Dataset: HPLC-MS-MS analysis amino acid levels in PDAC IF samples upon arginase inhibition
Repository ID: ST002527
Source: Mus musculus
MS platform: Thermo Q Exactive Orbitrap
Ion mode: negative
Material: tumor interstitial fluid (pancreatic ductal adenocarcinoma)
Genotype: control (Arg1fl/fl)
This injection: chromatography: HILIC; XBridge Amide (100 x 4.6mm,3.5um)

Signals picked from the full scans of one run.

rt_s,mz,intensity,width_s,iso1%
311,156.9447,2.4e4,31,-
311,182.9887,2.3e4,17,-
311,180.8403,2.1e4,25,-
311,254.9950,1.7e4,13,-
311,465.3058,1.6e4,24,-
313,110.9758,5.1e5,47,-
313,225.9267,3.7e4,28,-
313,117.9287,3.7e4,73,-
313,147.9631,1.7e4,36,-
314,159.9654,1.4e5,24,-
314,153.8687,1.1e5,22,-
314,137.9180,6.7e4,40,-
314,112.9225,4.6e4,181,-
314,62.0014,3.8e4,18,-
314,216.8803,3.3e4,13,-
314,113.0551,2.6e4,56,-
314,61.9827,2.3e4,9,-
314,326.1108,1.6e4,30,-
314,60.0296,1.5e4,49,-
316,162.9400,5.0e5,16,-
316,243.8993,2.3e5,9,-
316,143.9915,1.7e5,36,-
316,155.8658,8.8e4,16,-
316,238.0088,8.7e4,24,-
316,245.8948,8.2e4,10,-
316,161.9137,7.2e4,13,-
316,63.9925,6.6e4,19,-
316,124.9841,3.7e4,13,-
316,164.9381,3.4e4,15,-
316,148.9702,3.2e4,33,-
316,96.0092,3.1e4,84,-
316,233.0181,1.8e4,24,-
316,194.8556,1.8e4,24,-
317,61.9749,3.7e4,18,-
319,387.1665,4.3e4,6,-
319,62.9853,3.0e4,34,-
319,135.9452,2.6e4,31,-
319,391.9779,2.4e4,20,-
319,97.0406,2.2e4,42,-
319,233.0403,1.9e4,19,-
321,165.0922,4.9e5,10,9
321,215.1652,4.5e5,9,14
321,216.0149,6.5e4,34,-
321,301.0516,5.2e4,26,-
321,177.0923,4.1e4,7,-
321,293.1758,2.4e4,18,-
322,177.0406,1.4e5,10,-
322,483.1767,1.2e5,6,-
322,448.1956,1.1e5,6,-
322,221.0820,5.1e4,6,-
322,163.0402,4.1e4,16,-
322,398.0319,3.6e4,73,-
322,457.3333,2.4e4,6,-
323,357.1559,4.6e5,7,18
323,297.1346,4.5e5,7,14
323,248.0800,3.1e5,7,32
323,227.0328,2.9e5,7,-
323,163.0766,2.7e5,6,-
323,253.1446,1.9e5,7,-
323,211.1340,1.7e5,7,-
323,141.0921,1.4e5,9,-
323,181.0508,1.2e5,9,-
323,175.0248,8.4e4,44,-
323,241.0723,8.3e4,6,-
323,191.0563,7.5e4,10,-
323,360.1302,6.0e4,7,-
323,335.1174,6.0e4,6,-
323,215.0149,5.9e4,25,-
323,308.0624,5.6e4,7,-
323,180.0668,5.1e4,7,-
323,335.2234,4.3e4,6,-
323,207.1027,3.8e4,6,-
323,153.0558,3.5e4,10,-
323,113.0357,2.8e4,98,-
323,239.1291,2.4e4,9,-
325,190.9487,4.9e5,7,-
325,185.1184,4.2e5,7,10
325,211.0588,3.1e5,6,-
325,481.2812,2.1e5,6,-
325,333.1112,2.1e5,9,-
325,209.0820,2.1e5,7,-
325,333.2076,2.0e5,9,19
325,281.0434,2.0e5,7,-
325,254.0154,1.9e5,7,-
325,389.1918,1.9e5,7,25
325,458.3492,1.7e5,7,41
325,226.1449,1.7e5,6,-
325,165.0558,1.5e5,7,-
325,353.2338,1.5e5,7,-
325,173.1184,1.4e5,7,-
325,329.2337,1.2e5,7,-
325,321.0830,1.1e5,7,-
325,135.0760,1.0e5,7,-
325,267.0905,9.5e4,12,-
325,486.3806,9.2e4,6,-
325,101.0325,9.0e4,6,-
325,183.1027,8.8e4,10,-
325,192.9456,8.1e4,6,-
325,252.1605,7.9e4,6,-
325,484.3647,7.2e4,6,-
325,95.0251,6.5e4,10,-
325,461.3278,6.4e4,6,-
325,199.1340,6.0e4,17,-
325,171.0776,6.0e4,7,-
325,362.9685,6.0e4,7,-
325,287.2229,5.9e4,6,-
325,233.1182,5.9e4,6,-
325,482.3489,5.8e4,6,-
325,283.0405,5.8e4,7,-
325,209.1182,5.7e4,7,-
325,250.1660,5.6e4,7,-
325,285.2071,5.5e4,6,-
325,283.1916,5.5e4,7,-
325,335.1083,5.5e4,6,-
325,250.1448,5.4e4,10,-
325,255.1601,5.4e4,10,-
325,315.1966,5.0e4,6,-
325,202.9883,4.9e4,9,-
325,192.0828,4.6e4,6,-
325,361.1507,4.6e4,7,-
325,228.1605,4.4e4,6,-
325,178.0511,4.2e4,6,-
325,337.2386,4.0e4,13,-
325,214.0333,3.9e4,6,-
325,197.1183,3.8e4,10,-
325,141.0623,3.6e4,60,-
325,127.0766,3.5e4,32,-
325,126.0561,3.3e4,46,-
325,315.2545,3.1e4,12,-
325,228.2049,2.8e4,33,-
325,99.0199,2.5e4,103,-
325,141.1929,2.4e4,35,-
325,229.1445,2.2e4,11,-
326,355.2242,2.0e5,7,24
326,164.0354,1.9e5,6,-
326,165.0194,1.8e5,31,-
326,223.0200,1.2e5,9,-
326,205.0354,1.1e5,14,-
326,498.2901,1.0e5,7,-
326,141.0228,8.7e4,119,-
326,141.0113,7.3e4,25,-
326,201.1498,7.2e4,11,-
326,257.1759,7.1e4,17,-
326,193.1081,6.7e4,11,-
326,222.1137,5.7e4,7,-
326,225.1859,5.7e4,10,-
326,227.1290,4.5e4,9,-
326,487.2376,4.1e4,6,-
326,389.2109,3.7e4,6,-
326,87.0203,3.7e4,9,-
326,141.0248,2.9e4,32,-
326,201.1132,2.5e4,44,-
326,112.0153,2.0e4,53,-
328,171.1028,4.2e5,17,9
328,464.3152,3.1e5,7,21
328,359.1901,2.1e5,10,19
328,114.0197,2.1e5,9,-
328,260.0599,3.7e4,17,-
328,176.8434,3.1e4,61,-
328,185.0750,3.0e4,6,-
328,331.1918,2.8e4,14,-
328,178.8433,2.3e4,37,-
329,91.0303,2.3e5,190,-
329,101.0607,1.9e5,19,-
329,288.1566,1.2e5,10,-
329,117.0710,7.2e4,9,-
329,213.0172,6.6e4,22,-
329,153.0195,4.0e4,11,-
329,135.0061,3.5e4,7,-
329,152.0119,3.3e4,10,-
330,69.0095,5.1e5,63,-
330,85.0047,1.7e5,97,-
330,225.1609,1.1e5,10,-
330,271.1663,4.6e4,10,-
330,154.0371,4.6e4,9,-
330,156.9844,3.6e4,37,-
330,80.9654,2.7e4,6,-
330,268.1667,2.3e4,7,-
332,309.0287,5.3e5,10,10
332,462.2993,2.1e5,10,24
332,361.1806,1.4e5,7,-
332,172.9580,1.0e5,42,-
332,79.9575,8.4e4,10,-
332,327.0394,3.7e4,9,-
332,136.0118,3.7e4,9,-
332,169.8746,2.6e4,11,-
332,272.0389,2.3e4,7,-
332,243.0089,2.2e4,13,-
333,115.0765,5.4e5,19,6
333,341.2086,1.7e5,10,19
333,267.0276,1.4e5,14,-
333,269.0246,4.8e4,13,-
333,313.2384,3.8e4,17,-
333,311.1688,3.5e4,58,-
333,393.2782,3.4e4,19,-
333,223.1705,2.9e4,25,-
333,113.0609,2.5e4,53,-
333,393.9752,2.4e4,20,-
333,94.9950,1.9e4,7,-
335,121.0408,2.6e5,13,-
335,474.2646,9.1e4,12,24
335,181.0620,5.8e4,13,-
335,220.0952,3.2e4,9,-
335,365.2470,2.3e4,17,-
336,391.9779,5.6e4,33,-
336,208.9754,5.0e4,20,-
336,460.2838,4.3e4,12,-
336,124.9991,4.0e4,17,-
336,164.9864,3.1e4,13,-
336,120.0568,2.9e4,36,-
336,325.1846,2.9e4,47,-
336,119.0314,2.1e4,23,-
336,239.0596,2.0e4,33,-
336,188.9728,1.7e4,6,-
336,434.2670,1.5e4,28,-
338,183.0664,1.5e5,14,-
338,391.2857,5.7e4,13,-
338,240.1008,4.4e4,12,-
338,172.9990,2.4e4,13,-
338,323.0777,2.2e4,12,-
338,357.1742,1.7e4,7,-
339,436.2838,6.5e5,10,23
339,242.1762,4.6e5,12,13
339,145.0870,1.3e5,17,-
339,454.2926,1.0e5,10,34
339,401.2409,8.7e4,14,-
339,197.0431,7.7e4,14,-
339,241.0306,6.5e4,42,-
339,307.0680,4.9e4,14,-
339,156.9855,3.5e4,14,-
339,321.1013,3.0e4,13,-
339,204.1242,2.9e4,13,-
339,196.9946,2.7e4,32,-
339,119.0390,2.1e4,35,-
339,89.0373,1.7e4,44,-
341,398.2665,8.7e4,12,20
341,175.0976,6.9e4,15,-
341,278.1529,4.3e4,10,-
341,217.0482,3.9e4,13,-
341,451.3071,3.9e4,26,-
341,253.0751,3.8e4,16,-
341,156.9842,3.6e4,28,-
341,341.2449,3.2e4,12,-
341,192.9906,3.2e4,16,-
341,405.2646,2.5e4,12,-
341,335.0904,2.3e4,22,-
341,89.0284,1.9e4,20,-
341,147.9467,1.8e4,33,-
342,149.0009,6.1e4,14,-
342,115.0446,5.0e4,10,-
342,259.0224,4.6e4,26,-
342,319.1038,2.0e4,9,-
344,309.0615,9.9e4,16,-
344,332.0592,8.8e4,13,-
344,160.0404,6.1e4,16,-
344,87.0454,3.7e4,70,-
344,117.9968,3.2e4,12,-
344,241.0122,3.1e4,48,-
344,94.0298,2.9e4,64,-
344,149.0456,2.6e4,15,-
344,135.9452,1.9e4,36,-
345,136.9914,2.1e5,18,-
345,383.2443,1.7e5,15,20
345,465.2862,1.6e5,15,27
345,115.0038,1.5e5,23,-
345,169.8775,1.3e5,7,-
345,356.1038,6.4e4,15,-
345,299.0522,3.8e4,12,-
345,334.0562,3.5e4,9,-
345,286.0486,3.5e4,13,-
345,207.0389,2.9e4,12,-
345,362.0885,2.7e4,12,-
345,441.2418,2.2e4,10,-
345,296.0654,2.1e4,6,-
345,87.0202,2.0e4,29,-
345,178.8434,1.9e4,10,-
345,158.8710,1.9e4,14,-
345,365.0367,1.7e4,29,-
345,295.2279,1.6e4,35,-
346,333.1193,1.7e5,12,13
346,480.3100,1.1e5,15,30
346,116.0517,6.6e4,25,-
346,329.2336,6.4e4,19,-
346,300.1999,2.8e4,10,-
346,241.1059,1.8e4,10,-
348,109.0408,6.1e4,38,-
348,211.0012,3.0e4,20,-
348,252.9784,2.1e4,31,-
348,168.9911,2.1e4,9,-
348,171.8317,1.5e4,16,-
349,211.9863,2.3e5,48,-
349,311.2229,2.0e5,16,19
349,200.1293,1.5e5,15,-
349,250.9817,4.9e4,39,-
349,210.1038,3.5e4,13,-
349,370.2321,3.2e4,32,-
349,169.0871,3.2e4,58,-
349,117.0459,2.8e4,17,-
349,173.0820,2.3e4,52,-
349,143.0543,1.9e4,33,-
349,405.2054,1.8e4,13,-
349,359.2919,1.7e4,6,-
351,208.9348,2.0e5,36,-
351,478.2943,9.9e4,13,26
351,263.0408,9.3e4,38,-
351,210.9316,8.6e4,38,-
351,208.9942,6.0e4,39,-
351,176.0718,4.2e4,16,-
351,123.0564,2.7e4,66,-
351,119.0394,2.4e4,26,-
351,233.0424,2.4e4,16,-
351,94.9906,2.1e4,33,-
351,328.9007,2.0e4,10,-
351,187.0612,2.0e4,19,-
351,66.0110,2.0e4,23,-
351,112.0154,1.8e4,20,-
351,162.0772,1.8e4,16,-
351,261.0253,1.6e4,17,-
352,384.9995,2.9e4,19,-
352,146.9856,2.8e4,29,-
352,147.0451,2.3e4,22,-
352,129.0304,2.2e4,14,-
352,182.9887,1.7e4,13,-
352,159.0301,1.7e4,9,-
354,110.8990,1.0e5,25,-
354,208.9776,7.4e4,29,-
354,186.0561,6.8e4,16,-
354,348.0302,3.5e4,18,-
354,210.9746,2.3e4,13,-
354,125.0246,2.2e4,58,-
354,286.0527,2.0e4,7,-
354,230.9233,1.6e4,7,-
354,187.0015,1.5e4,19,-
355,383.0027,9.2e4,19,-
355,221.0667,4.9e4,38,-
355,300.9216,2.8e4,34,-
355,209.0676,2.7e4,32,-
355,171.0275,2.6e4,47,-
355,271.2277,2.4e4,36,-
355,277.2172,2.2e4,29,-
355,209.3029,1.8e4,21,-
355,112.8961,1.8e4,18,-
355,288.9088,1.7e4,15,-
355,129.0145,1.7e4,10,-
355,104.0353,1.5e4,13,-
357,111.0088,2.8e5,29,-
357,169.8776,1.7e5,12,-
357,108.9020,1.4e5,31,-
357,284.0555,6.3e4,13,-
357,298.1849,5.3e4,12,-
357,248.0789,4.6e4,16,-
357,208.9992,3.2e4,33,-
357,286.9120,3.2e4,22,-
357,345.1558,2.7e4,10,-
357,177.1650,2.1e4,6,-
357,121.9440,2.1e4,26,-
357,320.9971,2.1e4,16,-
357,174.0126,2.0e4,13,-
357,257.0414,1.6e4,13,-
357,155.0716,1.5e4,18,-
358,219.0146,3.1e5,25,7
358,347.0260,2.5e5,21,-
358,369.2288,1.3e5,31,-
358,287.0020,6.8e4,22,-
358,138.0197,5.1e4,44,-
358,191.1078,2.8e4,70,-
358,208.9046,2.6e4,47,-
358,155.8742,2.5e4,36,-
360,114.0561,5.4e5,48,-
360,165.0558,2.2e5,16,9
360,452.2787,2.1e5,9,25
360,353.2337,1.5e5,13,27
360,208.9758,7.7e4,34,-
360,476.2784,6.0e4,22,-
360,308.1002,3.7e4,15,-
360,149.0245,3.3e4,25,-
360,235.9970,3.3e4,23,-
360,232.9247,2.8e4,36,-
360,336.9711,2.6e4,45,-
360,415.1403,2.5e4,7,-
360,138.0562,2.3e4,31,-
360,209.0201,2.3e4,12,-
360,254.0153,1.7e4,7,-
360,267.0716,1.6e4,12,-
360,327.2333,1.6e4,10,-
360,237.9937,1.6e4,7,-
361,112.9856,1.8e5,53,-
361,197.0223,1.4e5,18,-
361,198.1137,1.2e5,15,-
361,293.0547,8.0e4,19,-
361,438.2997,6.6e4,9,-
361,179.0350,6.3e4,12,-
361,199.0193,4.8e4,19,-
361,339.0725,3.7e4,15,-
361,113.0550,2.4e4,39,-
361,112.9993,2.4e4,38,-
361,148.0616,2.3e4,63,-
361,89.0342,2.2e4,12,-
361,141.0361,2.2e4,15,-
361,97.0407,2.0e4,47,-
